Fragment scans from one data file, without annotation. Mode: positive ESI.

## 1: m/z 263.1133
strong (>30%): 173.0633
medium (5-30%): 101.0236 147.0660 174.0654 247.0822

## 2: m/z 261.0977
strong (>30%): 171.0476 245.0665 261.0977
medium (5-30%): 99.0079 143.0526 172.0499 246.0681 247.0644
weak (<5%): 147.0660 173.0449

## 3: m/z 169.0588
strong (>30%): 155.1183 169.0588
medium (5-30%): 124.0368 156.1220
weak (<5%): 96.0056 98.0971 99.0557 100.1128

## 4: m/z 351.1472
strong (>30%): 233.1029
medium (5-30%): 147.0659 171.0475 189.1130 234.1044 235.1002 245.0665 307.1216 335.1167 336.1177
weak (<5%): 191.0918 263.1315 351.1472

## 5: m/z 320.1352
strong (>30%): 147.0659 156.0475 244.1188 304.1036
medium (5-30%): 89.0423 91.0576 105.0732 129.0374 148.0663 163.0971 172.0788 186.0584 198.0584 200.0740 230.0845 245.1196 305.1050 320.1352

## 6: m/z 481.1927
strong (>30%): 273.0978 391.1429 465.1620
medium (5-30%): 91.0577 113.0233 117.0367 129.0727 147.0657 173.0635 201.0581 229.0532 274.0994 347.1164 375.1113 392.1433 393.1418 466.1628 467.1612

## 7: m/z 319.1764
strong (>30%): 87.0441 128.0317
medium (5-30%): 108.0809 263.1114
weak (<5%): 95.0859 129.0341 221.0834

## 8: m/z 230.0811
strong (>30%): 103.0574 140.0317
medium (5-30%): 128.0316
weak (<5%): 104.0589 141.0352

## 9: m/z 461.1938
strong (>30%): 113.0343 141.0654 259.1170 260.1188
medium (5-30%): 103.0572 114.0375 117.0364 129.0726 147.0652 153.0650 169.0673 185.0734 213.1048 217.1064 219.0856 261.1150 299.1230 445.1629

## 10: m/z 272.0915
strong (>30%): 182.0420
medium (5-30%): 154.0472 183.0452

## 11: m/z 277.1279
strong (>30%): 187.0780
medium (5-30%): 188.0800 261.0964
weak (<5%): 189.0760 262.0978

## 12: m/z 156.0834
strong (>30%): 86.0599 140.0887 142.0679 143.0520 147.0654
medium (5-30%): 87.0437 100.0577 102.0730 103.0571 115.0686 129.0359 130.0496 131.0517 146.0812 148.0658 156.0834
weak (<5%): 91.0575 114.0912
